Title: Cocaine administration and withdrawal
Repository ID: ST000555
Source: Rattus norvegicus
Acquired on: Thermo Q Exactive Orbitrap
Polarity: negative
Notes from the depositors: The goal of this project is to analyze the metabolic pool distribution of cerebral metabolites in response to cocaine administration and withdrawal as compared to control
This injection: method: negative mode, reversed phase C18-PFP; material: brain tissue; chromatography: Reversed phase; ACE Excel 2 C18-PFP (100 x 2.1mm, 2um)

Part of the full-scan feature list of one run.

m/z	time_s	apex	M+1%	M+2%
515.3	267	8.9e3	-	-
621.2	267	7.6e3	-	-
466.3	267	7.1e3	-	-
598.8	267	7.0e3	-	-
154.2	267	5.6e3	-	-
239.1	268	7.5e3	-	-
338.2	268	6.2e3	-	-
901.1	269	6.9e3	-	-
796.3	269	5.7e3	-	-
314.1	270	7.8e3	-	-
447.4	270	7.6e3	-	-
515.3	271	3.2e4	28	13
235.2	271	3.2e4	-	-
598.8	271	1.3e4	40	19
449.3	271	9.3e3	36	-
528.3	271	1.3e4	40	-
599.1	271	9.7e3	53	25
264.0	271	7.2e3	-	-
621.2	271	6.8e3	-	-
943.4	271	6.7e3	-	-
166.1	272	2.0e4	-	-
424.3	272	1.3e4	-	-
390.3	272	6.2e3	-	-
391.3	272	5.8e3	-	-
355.3	272	2.2e4	-	-
392.3	272	1.7e4	34	-
439.2	272	1.0e4	-	-
461.1	272	1.0e4	-	-
444.3	273	2.0e4	-	-
367.2	273	1.0e4	-	-
268.0	273	6.9e3	-	-
952.2	273	1.3e4	-	-
761.3	273	7.3e3	-	-
228.9	274	1.4e4	-	-
341.2	274	1.2e4	27	-
436.3	274	8.0e3	-	-
246.1	275	3.1e4	24	-
211.1	275	2.0e4	24	-
215.2	275	1.7e4	20	-
283.2	275	1.3e4	-	-
505.2	275	8.0e3	-	-
425.2	275	6.1e3	-	-
403.2	276	1.6e4	-	-
307.2	276	1.3e4	-	-
337.2	276	6.5e3	-	-
476.4	276	7.4e3	46	-
370.5	276	5.9e3	-	-
262.2	277	8.7e3	-	-
401.0	277	7.8e3	-	-
996.0	277	5.9e3	-	-
250.8	277	1.5e4	-	-
407.4	277	1.1e4	-	-
278.2	278	7.5e3	-	-
187.2	278	7.4e3	-	-
328.5	278	5.7e3	-	-
621.4	278	3.3e4	28	11
226.2	278	7.4e3	-	-
643.5	278	7.2e3	45	-
310.3	278	6.7e3	-	-
586.9	279	3.1e4	50	20
609.3	279	2.2e4	-	-
399.0	279	1.4e4	29	-
588.4	279	1.0e4	-	-
463.4	279	7.5e3	-	-
631.2	279	7.1e3	-	-
869.5	279	6.7e3	-	-
221.2	279	6.5e3	-	-
969.0	279	6.2e3	-	-
236.2	279	5.9e3	-	-
413.1	279	5.8e3	-	-
299.3	280	2.4e4	27	-
649.3	280	1.2e4	-	-
627.0	280	1.2e4	43	-
671.3	280	7.9e3	-	-
672.4	280	6.0e3	-	-
460.2	280	6.0e3	-	-
837.1	280	5.9e3	-	-
967.8	280	5.6e3	-	-
439.2	280	1.6e4	-	-
667.3	280	1.1e4	66	-
522.5	280	9.5e3	-	-
418.0	280	8.1e3	-	-
474.3	280	6.7e3	-	-
523.0	281	9.6e3	-	-
457.2	281	6.0e3	-	-
440.5	281	9.0e3	39	-
757.2	281	5.9e3	-	-
357.3	282	1.4e4	27	-
364.2	283	1.7e4	36	-
167.0	283	1.1e4	-	-
382.3	283	6.4e3	-	-
356.7	283	9.7e3	-	-
271.1	284	6.8e3	-	-
422.2	284	3.4e4	26	-
315.2	284	1.1e4	-	-
206.9	285	7.1e3	-	-
301.2	285	9.6e3	34	-
226.1	286	6.1e3	-	-
436.8	287	6.0e3	-	-
213.2	287	1.7e4	-	-
425.2	287	1.6e4	45	-
356.2	287	1.6e4	-	-
320.2	287	9.6e3	-	-
340.3	287	6.9e3	-	-
193.1	287	6.1e3	-	-
363.0	288	2.0e4	-	-
281.2	288	7.9e3	-	-
319.0	288	7.2e3	-	-
370.4	288	6.7e3	-	-
359.3	288	3.2e4	26	10
227.2	289	1.7e4	27	-
502.3	289	1.1e4	-	-
348.1	289	1.1e4	-	-
463.7	289	8.5e3	-	-
350.1	289	5.7e3	-	-
374.3	289	2.3e4	35	-
294.1	289	1.1e4	-	-
471.4	289	8.6e3	-	-
506.2	289	6.1e3	-	-
406.3	290	2.2e4	32	-
405.3	290	1.6e4	-	-
317.2	290	1.2e4	-	-
428.3	290	7.1e3	-	-
209.1	290	7.0e3	-	-
345.5	290	2.4e4	24	-
859.4	290	9.9e3	-	-
402.2	290	9.3e3	40	-
172.1	290	7.0e3	-	-
344.5	291	2.0e4	-	-
343.4	291	1.6e4	-	-
260.1	291	1.3e4	-	-
342.4	291	1.1e4	-	-
341.3	291	6.3e3	-	-
999.8	291	1.9e4	-	-
861.4	291	9.8e3	-	-
876.8	291	5.9e3	53	-
156.1	292	2.5e4	-	-
335.4	292	2.3e4	34	-
441.3	292	1.2e4	28	-
325.3	292	1.2e4	-	-
418.9	292	1.0e4	-	-
453.3	292	9.1e3	-	-
388.3	292	8.8e3	-	-
328.4	292	5.6e3	-	-
693.5	292	1.7e4	39	-
337.3	292	1.6e4	-	-
856.8	292	1.3e4	78	-
392.4	292	8.8e3	-	-
715.3	292	7.1e3	-	-
894.4	292	5.8e3	-	-
239.2	293	1.1e4	-	-
287.2	293	2.8e4	17	-
455.4	293	2.2e4	23	-
383.2	293	1.0e4	-	-
348.3	293	9.8e3	-	-
477.2	293	8.0e3	-	-
357.2	293	7.7e3	-	-
298.3	294	1.7e4	-	-
491.4	294	7.5e3	-	-
394.3	294	7.1e3	-	-
501.1	294	5.6e3	-	-
229.1	294	3.7e4	-	-
520.4	294	1.1e4	-	-
396.5	294	8.1e3	-	-
187.1	294	7.9e3	-	-
395.3	294	7.7e3	-	-
381.2	294	3.8e4	18	-
236.0	294	3.5e4	20	-
380.2	294	2.3e4	-	-
195.2	294	1.2e4	-	-
708.5	294	9.6e3	-	-
303.2	294	7.9e3	-	-
792.5	294	7.7e3	-	-
957.1	294	7.1e3	-	-
893.4	294	6.4e3	-	-
302.4	294	5.9e3	-	-
260.1	295	2.4e4	21	9
281.2	295	1.6e4	28	-
335.3	295	1.5e4	-	-
257.3	295	1.4e4	-	-
307.2	295	9.0e3	-	-
746.7	295	6.3e3	-	-
533.3	295	5.7e3	-	-
433.4	295	1.2e4	-	-
484.4	295	6.8e3	-	-
535.4	296	1.3e4	-	-
183.1	296	1.2e4	-	-
536.5	296	8.3e3	-	-
483.2	296	8.2e3	-	-
285.3	296	6.0e3	-	-
376.3	296	3.3e4	30	-
297.2	296	9.6e3	-	-
390.4	296	7.6e3	-	-
286.6	296	7.0e3	-	-
403.2	296	6.1e3	-	-
360.3	296	6.0e3	-	-
431.2	296	1.4e4	-	-
315.2	296	1.0e4	-	-
250.2	297	1.4e4	-	-
341.4	297	8.8e3	-	-
413.1	297	7.1e3	-	-
253.2	297	1.6e4	25	-
265.2	297	1.3e4	-	-
309.2	297	1.1e4	-	-
268.2	297	1.1e4	-	-
942.4	297	5.6e3	-	-
319.3	298	1.7e4	17	-
339.3	298	1.4e4	-	-
407.2	298	1.2e4	-	-
457.4	298	7.4e3	-	-
311.3	298	2.0e4	35	-
399.2	298	1.7e4	-	-
301.2	298	1.2e4	29	-
207.1	298	9.6e3	-	-
872.8	298	6.0e3	-	-
449.2	299	3.0e4	33	16
474.8	299	2.9e4	-	-
369.1	299	1.8e4	-	-
356.5	299	1.0e4	-	-
400.4	299	9.8e3	-	-
344.2	299	8.9e3	-	-
382.2	299	7.5e3	-	-
601.3	299	5.6e3	-	-
536.3	299	2.5e4	34	-
248.2	299	2.4e4	-	-
602.1	299	1.3e4	44	-
325.3	299	1.1e4	-	-
939.1	299	1.0e4	-	-
277.2	299	1.0e4	-	-
476.4	299	7.2e3	-	-
583.4	299	7.2e3	-	-
386.3	299	6.5e3	-	-
580.0	299	6.5e3	-	-
433.2	299	5.9e3	-	-
490.3	299	5.7e3	-	-
266.2	299	5.6e3	-	-
195.1	300	2.7e4	19	-
519.2	300	2.6e4	34	18
422.3	300	2.6e4	-	-
475.4	300	1.4e4	-	-
374.3	300	7.4e3	-	-
326.4	300	7.3e3	-	-
626.2	300	5.8e3	64	-
620.1	300	5.6e3	-	-
464.4	300	3.3e4	42	-
343.3	300	1.0e4	-	-
486.3	300	9.0e3	-	-
418.3	300	6.4e3	-	-
552.1	300	6.3e3	-	-
596.9	301	1.8e4	23	-
574.9	301	1.1e4	-	-
504.8	301	1.1e4	-	-
553.2	301	8.7e3	-	-
809.4	301	7.9e3	79	-
571.0	301	7.2e3	-	-
467.3	301	7.0e3	-	-
810.7	301	6.9e3	-	-
322.3	301	6.0e3	-	-
943.3	301	3.5e4	58	28
453.2	301	2.9e4	41	-
257.2	301	2.9e4	-	-
539.1	301	2.4e4	42	18
513.1	301	2.2e4	-	-
921.1	301	2.1e4	55	27
859.5	301	2.1e4	51	-
429.4	301	1.9e4	-	-
903.2	301	1.8e4	-	-
505.3	301	1.3e4	44	28
575.3	301	8.8e3	50	-
618.8	301	8.6e3	-	-
376.2	301	7.7e3	-	-
895.8	301	7.2e3	-	-
443.4	301	7.0e3	-	-
574.4	301	6.9e3	-	-
897.6	301	6.9e3	-	-
383.3	301	6.8e3	-	-
452.5	301	6.3e3	-	-
236.3	301	6.3e3	-	-
349.4	301	5.8e3	-	-
611.3	301	5.7e3	-	-
447.2	301	3.2e4	27	-
239.1	301	3.0e4	-	-
292.1	301	2.5e4	-	-
215.2	301	2.0e4	-	-
313.3	301	1.6e4	-	-
597.7	301	1.3e4	25	-
556.9	301	9.7e3	-	-
629.1	301	6.7e3	-	-
966.5	301	6.0e3	-	-
702.3	301	6.0e3	-	-
211.2	302	2.2e4	-	-
300.1	302	1.4e4	-	-
341.3	302	1.3e4	-	-
217.2	302	1.2e4	-	-
151.1	302	6.9e3	-	-
342.3	302	6.7e3	-	-
533.4	302	6.1e3	-	-
614.3	302	5.7e3	-	-
632.6	302	5.6e3	-	-
285.0	302	2.9e4	-	-
235.2	302	2.8e4	-	-
449.2	302	2.2e4	-	-
311.2	302	1.3e4	-	-
378.2	302	8.8e3	-	-
127.1	302	8.5e3	-	-
511.3	302	7.5e3	-	-
925.6	302	6.7e3	-	-
842.6	302	5.9e3	-	-
299.1	303	2.4e4	-	-
531.3	303	1.5e4	50	-
641.0	303	1.0e4	-	-
509.4	303	9.6e3	47	-
258.2	303	5.9e3	-	-
483.3	303	5.6e3	-	-
607.4	303	2.2e4	34	-
335.2	303	1.4e4	-	-
393.1	303	1.3e4	-	-
910.5	303	1.2e4	-	-
371.3	303	9.3e3	-	-
987.2	303	6.4e3	-	-
786.4	303	6.0e3	-	-
720.5	303	5.9e3	-	-
968.7	303	5.6e3	-	-
577.2	303	5.6e3	-	-
229.0	304	1.7e4	-	-
266.5	304	1.4e4	-	-
230.2	304	1.4e4	22	-
353.3	304	1.3e4	-	-
358.1	304	1.2e4	-	-
914.2	304	8.4e3	-	-
441.3	304	6.0e3	-	-
316.2	304	3.4e4	-	-
206.3	304	1.1e4	-	-
851.1	304	7.9e3	-	-
836.5	304	6.8e3	-	-
902.4	304	6.4e3	-	-
560.5	304	5.8e3	-	-
775.5	304	5.7e3	-	-
361.1	304	1.5e4	-	-
291.2	304	1.4e4	-	-
843.2	304	1.1e4	-	-
934.7	304	8.7e3	-	-
927.4	304	8.5e3	-	-
322.2	304	7.8e3	-	-
330.5	304	7.3e3	-	-
526.2	304	7.0e3	-	-
791.4	304	6.8e3	-	-
369.3	304	6.6e3	-	-
803.8	304	6.1e3	-	-
185.0	305	2.8e4	-	-
325.3	305	1.3e4	-	-
633.3	305	9.8e3	-	-
205.2	305	9.6e3	-	-
362.1	305	8.4e3	-	-
419.2	305	8.0e3	-	-
643.1	305	7.2e3	-	-
405.3	305	7.0e3	-	-
466.6	305	6.7e3	-	-
489.3	305	5.6e3	-	-
998.3	305	5.6e3	-	-
517.4	305	1.0e4	-	-
440.6	305	7.4e3	-	-
326.3	305	6.2e3	-	-
209.2	306	1.8e4	-	-
356.4	306	1.3e4	-	-
412.2	306	1.0e4	-	-
900.5	306	9.6e3	-	-
715.7	306	9.2e3	-	-
518.3	306	8.4e3	-	-
370.5	306	6.9e3	-	-
655.3	306	6.5e3	-	-
822.2	306	6.1e3	-	-
814.2	306	6.0e3	-	-
806.3	306	5.7e3	-	-
967.1	306	5.7e3	-	-
265.2	306	2.3e4	-	-
382.2	306	1.3e4	-	-
367.4	306	8.1e3	-	-
764.4	306	6.2e3	-	-
315.3	307	3.1e4	-	-
741.6	307	6.9e3	-	-
974.5	307	6.6e3	-	-
458.3	307	6.0e3	-	-
978.4	307	5.6e3	-	-
337.2	307	1.5e4	-	-
420.7	307	1.0e4	-	-
464.3	307	1.0e4	-	-
526.6	307	9.2e3	40	-
611.4	307	7.2e3	52	-
996.9	307	6.0e3	-	-
444.2	307	5.6e3	-	-
959.4	307	5.6e3	-	-
301.1	307	2.9e4	26	-
703.2	307	1.7e4	-	-
809.1	307	1.6e4	55	-
951.0	307	7.8e3	-	-
975.4	307	7.0e3	70	-
725.1	307	6.5e3	-	-
336.4	307	6.1e3	-	-
294.5	308	2.3e4	-	-
